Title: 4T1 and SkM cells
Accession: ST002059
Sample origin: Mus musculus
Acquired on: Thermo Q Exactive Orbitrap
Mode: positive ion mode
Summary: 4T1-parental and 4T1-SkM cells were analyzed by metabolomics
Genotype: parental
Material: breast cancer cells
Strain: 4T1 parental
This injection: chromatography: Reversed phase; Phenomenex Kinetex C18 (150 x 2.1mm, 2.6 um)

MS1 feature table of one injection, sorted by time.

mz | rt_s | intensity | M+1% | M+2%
223.096 | 120 | 1.1e5 | - | -
90.977 | 120 | 8.1e4 | - | -
190.050 | 120 | 4.6e4 | - | -
239.118 | 120 | 3.5e4 | - | -
225.196 | 120 | 3.2e4 | - | -
316.248 | 120 | 2.1e4 | - | -
255.122 | 120 | 1.8e4 | - | -
271.190 | 120 | 1.1e4 | - | -
150.091 | 120 | 1.0e4 | - | -
151.148 | 120 | 8.1e3 | - | -
342.300 | 120 | 7.5e3 | - | -
104.107 | 121 | 1.9e5 | - | -
136.022 | 121 | 6.2e4 | - | -
85.067 | 121 | 3.8e4 | - | -
271.144 | 121 | 1.4e4 | - | -
132.003 | 121 | 1.2e4 | - | -
106.950 | 121 | 1.2e4 | - | -
408.259 | 121 | 6.4e3 | - | -
163.075 | 121 | 5.0e4 | - | -
261.109 | 121 | 4.9e4 | - | -
239.127 | 121 | 4.3e4 | - | -
223.169 | 121 | 2.1e4 | - | -
429.190 | 121 | 1.9e4 | - | -
184.170 | 121 | 1.5e4 | - | -
152.047 | 121 | 8.2e3 | - | -
816.700 | 121 | 8.1e3 | - | -
720.588 | 121 | 7.4e3 | - | -
272.222 | 122 | 3.7e4 | - | -
269.201 | 122 | 1.8e4 | - | -
757.554 | 122 | 7.8e3 | - | -
232.191 | 122 | 7.0e3 | - | -
737.577 | 122 | 5.5e3 | - | -
250.177 | 122 | 2.2e5 | 13 | -
273.253 | 122 | 2.1e5 | 14 | -
260.222 | 122 | 1.7e5 | 14 | -
304.248 | 122 | 9.6e4 | - | -
255.159 | 122 | 7.4e4 | - | -
211.169 | 122 | 5.6e4 | - | -
193.159 | 122 | 5.0e4 | - | -
175.148 | 122 | 3.8e4 | - | -
229.180 | 122 | 3.5e4 | - | -
300.217 | 122 | 3.5e4 | - | -
202.180 | 122 | 2.4e4 | - | -
448.245 | 122 | 2.2e4 | - | -
266.151 | 122 | 1.5e4 | - | -
474.269 | 122 | 9.0e3 | - | -
525.374 | 122 | 8.4e3 | - | -
183.174 | 122 | 8.2e3 | - | -
877.536 | 122 | 7.1e3 | - | -
166.098 | 122 | 5.1e3 | - | -
387.180 | 122 | 1.4e5 | - | -
404.206 | 122 | 1.2e5 | - | -
297.133 | 122 | 5.6e4 | 15 | -
110.522 | 122 | 2.2e4 | - | -
546.354 | 122 | 9.3e3 | - | -
240.196 | 122 | 8.5e3 | - | -
382.316 | 122 | 5.8e3 | - | -
454.190 | 122 | 5.7e3 | - | -
195.174 | 123 | 3.0e4 | - | -
353.230 | 123 | 2.2e4 | - | -
246.206 | 123 | 1.7e4 | - | -
316.212 | 123 | 8.8e3 | - | -
531.273 | 123 | 3.3e5 | - | -
851.397 | 123 | 1.4e5 | 57 | -
119.083 | 123 | 7.4e4 | 10 | -
331.248 | 123 | 6.9e4 | - | -
295.117 | 123 | 3.8e4 | - | -
107.085 | 123 | 2.4e4 | - | -
129.054 | 123 | 1.7e4 | - | -
132.081 | 123 | 1.6e4 | - | -
216.196 | 123 | 1.2e4 | - | -
170.154 | 123 | 1.1e4 | - | -
283.190 | 123 | 7.0e3 | - | -
91.054 | 123 | 6.6e3 | - | -
279.122 | 123 | 4.3e3 | - | -
299.149 | 124 | 2.8e5 | 18 | -
281.138 | 124 | 2.2e5 | 15 | -
135.080 | 124 | 2.1e5 | 8 | -
165.076 | 124 | 7.5e4 | - | -
397.201 | 124 | 4.5e4 | - | -
495.151 | 124 | 1.3e4 | - | -
147.065 | 124 | 1.2e4 | - | -
192.138 | 124 | 9.4e3 | - | -
297.609 | 124 | 6.7e3 | - | -
225.148 | 124 | 9.3e3 | - | -
301.201 | 124 | 7.1e3 | - | -
132.035 | 124 | 6.3e3 | - | -
323.183 | 124 | 3.5e3 | - | -
274.201 | 124 | 3.5e3 | - | -
431.206 | 125 | 5.8e4 | - | -
448.232 | 125 | 1.7e4 | - | -
225.196 | 125 | 1.7e4 | - | -
258.206 | 125 | 5.2e3 | - | -
253.179 | 125 | 3.0e3 | - | -
829.715 | 125 | 2.5e3 | - | -
357.245 | 125 | 2.1e3 | - | -
218.108 | 125 | 2.0e3 | - | -
227.164 | 125 | 1.7e3 | - | -
518.311 | 125 | 1.9e4 | 27 | -
242.211 | 125 | 7.9e3 | - | -
